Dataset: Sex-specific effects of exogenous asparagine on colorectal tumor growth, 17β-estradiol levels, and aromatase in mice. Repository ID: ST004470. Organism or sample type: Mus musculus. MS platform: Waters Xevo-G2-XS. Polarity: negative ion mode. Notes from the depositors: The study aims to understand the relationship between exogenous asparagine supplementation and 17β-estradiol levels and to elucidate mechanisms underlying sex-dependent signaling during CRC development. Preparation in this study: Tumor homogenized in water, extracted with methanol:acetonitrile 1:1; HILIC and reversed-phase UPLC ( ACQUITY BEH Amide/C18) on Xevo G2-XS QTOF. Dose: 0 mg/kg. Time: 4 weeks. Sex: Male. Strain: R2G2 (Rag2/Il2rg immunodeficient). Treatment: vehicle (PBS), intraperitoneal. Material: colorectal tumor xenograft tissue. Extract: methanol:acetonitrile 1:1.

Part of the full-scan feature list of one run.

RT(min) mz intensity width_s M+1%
0.49 918.104 1.3e3 2 -
0.49 716.551 1.2e3 3 -
0.49 215.933 1.1e3 2 -
0.49 616.162 1.1e3 1 -
0.49 915.618 9.7e2 2 -
0.49 628.535 9.7e2 1 -
0.50 625.515 5.9e3 2 39
0.50 409.317 5.7e3 2 31
0.50 609.484 4.6e3 2 43
0.50 613.513 4.3e3 2 38
0.50 699.532 3.3e3 2 -
0.50 589.071 2.6e3 2 37
0.50 714.142 2.4e3 3 -
0.50 461.059 2.2e3 2 -
0.50 621.514 1.6e3 2 -
0.50 764.076 1.4e3 2 -
0.50 682.063 1.3e3 1 -
0.50 513.071 1.2e3 3 -
0.50 622.091 1.2e3 1 -
0.50 768.527 1.2e3 3 -
0.51 619.064 7.4e3 2 41
0.51 681.306 5.0e3 1 33
0.51 239.063 4.9e3 2 -
0.51 559.099 4.3e3 2 36
0.51 469.046 4.2e3 2 -
0.51 307.016 3.0e3 1 -
0.51 606.061 2.9e3 3 42
0.51 561.077 2.6e3 2 -
0.51 715.141 2.4e3 3 -
0.51 223.135 2.1e3 2 -
0.51 82.954 2.0e3 5 -
0.51 665.071 2.0e3 2 -
0.51 695.320 1.7e3 2 -
0.51 747.074 1.6e3 2 -
0.51 631.079 1.2e3 1 -
0.51 301.259 6.7e3 1 -
0.51 165.041 5.1e3 3 -
0.51 608.044 4.8e3 1 -
0.51 605.063 3.9e3 2 -
0.51 488.076 3.9e3 2 -
0.51 149.009 3.9e3 2 -
0.51 717.424 3.8e3 1 39
0.51 550.073 3.2e3 1 -
0.51 511.168 2.8e3 1 -
0.51 466.065 2.4e3 2 -
0.51 299.031 1.8e3 3 -
0.51 523.057 1.3e3 1 -
0.51 521.052 1.2e3 2 -
0.51 706.577 1.2e3 2 -
0.51 84.951 1.1e3 2 -
0.51 684.543 1.1e3 2 -
0.52 463.036 3.3e3 4 -
0.52 226.999 3.3e3 2 -
0.52 129.055 2.6e3 6 -
0.52 125.018 1.8e3 3 -
0.52 373.047 1.6e3 3 -
0.52 656.522 1.1e3 3 -
0.52 92.995 1.0e3 2 -
0.53 181.992 7.7e3 2 -
0.53 112.986 5.9e3 5 -
0.53 609.473 4.8e3 3 -
0.53 699.520 3.2e3 4 -
0.53 475.047 1.9e3 2 -
0.53 633.472 1.7e3 2 -
0.53 628.523 1.6e3 2 -
0.53 397.226 1.3e3 4 -
0.53 717.563 1.3e3 2 -
0.53 933.742 1.1e3 4 -
0.53 311.038 4.0e3 4 -
0.53 913.744 4.0e3 3 -
0.53 152.983 4.0e3 3 -
0.53 131.034 3.7e3 3 -
0.53 469.387 3.6e3 2 -
0.53 942.768 3.4e3 4 77
0.53 682.568 2.8e3 2 -
0.53 949.744 2.8e3 3 62
0.53 294.159 2.7e3 3 -
0.53 951.757 2.5e3 4 59
0.53 873.713 2.1e3 2 -
0.53 305.213 1.7e3 3 -
0.53 299.147 1.6e3 3 -
0.53 921.720 1.5e3 2 -
0.53 335.131 1.3e3 1 -
0.53 472.103 1.3e3 2 -
0.53 188.984 1.3e3 3 -
0.53 657.518 1.1e3 3 -
0.53 935.734 1.0e3 2 -
0.54 915.765 4.3e3 4 61
0.54 310.041 4.2e3 3 -
0.54 900.734 3.6e3 3 -
0.54 897.711 2.5e3 2 -
0.54 501.413 2.3e3 3 -
0.54 369.188 2.3e3 3 -
0.54 483.405 2.0e3 2 -
0.54 399.094 1.9e3 2 -
0.54 975.763 1.7e3 5 -
0.54 965.781 1.7e3 4 -
0.54 953.774 1.5e3 3 -
0.54 238.054 1.2e3 4 -
0.54 151.982 1.1e3 2 -
0.54 481.295 1.1e3 3 -
0.54 955.790 1.1e3 2 -
0.54 413.128 1.0e3 2 -
0.54 648.625 6.8e3 3 35
0.54 487.398 4.8e3 3 32
0.54 149.006 4.7e3 1 -
0.54 902.746 3.9e3 3 69
0.54 420.249 3.8e3 3 -
0.54 336.216 3.3e3 3 -
0.54 618.578 3.0e3 3 -
0.54 263.163 2.8e3 2 -
0.54 688.582 2.6e3 2 -
0.54 620.594 2.6e3 3 -
0.54 194.080 1.9e3 2 -
0.54 720.646 1.9e3 3 59
0.54 718.631 1.7e3 3 -
0.54 385.295 1.7e3 2 -
0.54 1058.748 1.4e3 2 -
0.54 279.999 1.4e3 6 -
0.54 977.767 1.3e3 5 -
0.54 1031.725 1.1e3 4 93
0.54 976.783 1.1e3 4 -
0.55 253.046 7.4e3 3 -
0.55 309.164 6.1e3 3 -
0.55 225.149 5.9e3 4 -
0.55 341.178 5.4e3 3 21
0.55 610.537 4.5e3 3 -
0.55 358.238 3.7e3 2 -
0.55 748.642 3.4e3 2 59
0.55 181.158 2.4e3 3 -
0.55 1033.743 2.3e3 4 -
0.55 124.989 1.8e3 3 -
0.55 479.373 1.8e3 2 -
0.55 119.060 1.6e3 1 -
0.55 622.534 1.6e3 3 -
0.55 459.367 1.6e3 2 -
0.55 429.320 1.6e3 2 -
0.55 115.038 1.5e3 4 -
0.55 236.093 1.4e3 3 -
0.55 299.025 1.4e3 3 -
0.55 669.618 1.3e3 3 -
0.55 309.278 1.2e3 2 -
0.55 96.958 1.2e3 4 -
0.55 592.563 1.2e3 1 -
0.55 151.111 1.1e3 1 -
0.55 278.186 1.1e3 5 -
0.55 302.141 1.1e3 2 -
0.55 447.381 1.1e3 2 -
0.55 245.081 1.0e3 2 -
0.55 267.158 9.5e2 2 -
0.55 221.151 5.8e3 3 -
0.55 423.272 4.8e3 2 24
0.55 608.521 3.8e3 2 -
0.55 556.491 3.8e3 3 43
0.55 269.136 3.2e3 3 -
0.55 91.029 3.0e3 5 -
0.55 273.134 2.5e3 3 -
0.55 105.044 2.3e3 2 -
0.55 451.302 2.2e3 2 -
0.55 215.055 2.0e3 3 -
0.55 427.305 1.9e3 2 -
0.55 510.484 1.5e3 2 -
0.55 232.040 1.4e3 2 -
0.55 722.657 1.4e3 3 -
0.55 343.086 1.4e3 1 -
0.55 328.075 1.2e3 1 -
0.55 236.090 1.2e3 3 -
0.55 590.553 1.2e3 3 -
0.55 307.262 1.0e3 1 -
0.56 179.069 5.1e3 2 -
0.56 568.490 4.8e3 2 -
0.56 144.054 4.4e3 3 -
0.56 552.462 4.3e3 2 42
0.56 447.274 4.0e3 2 -
0.56 183.065 3.3e3 3 -
0.56 566.477 2.0e3 2 -
0.56 461.289 1.9e3 2 -
0.56 506.455 1.8e3 2 -
0.56 449.287 1.6e3 2 -
0.56 301.090 1.6e3 2 -
0.56 134.006 1.5e3 1 -
0.56 570.508 1.5e3 2 -
0.56 425.288 1.4e3 1 -
0.56 725.491 1.4e3 2 -
0.56 117.044 1.3e3 2 -
0.56 574.481 1.3e3 2 -
0.56 121.039 9.6e2 2 -
0.56 197.116 7.8e3 2 -
0.56 199.006 6.5e3 3 -
0.56 130.039 6.1e3 3 -
0.56 116.023 5.1e3 3 -
0.56 389.287 4.9e3 2 -
0.56 156.056 4.8e3 3 -
0.56 508.469 4.3e3 2 30
0.56 318.009 4.1e3 2 40
0.56 142.039 3.8e3 2 -
0.56 292.056 3.5e3 4 -
0.56 132.055 3.4e3 3 -
0.56 93.033 3.4e3 2 -
0.56 171.066 3.1e3 3 -
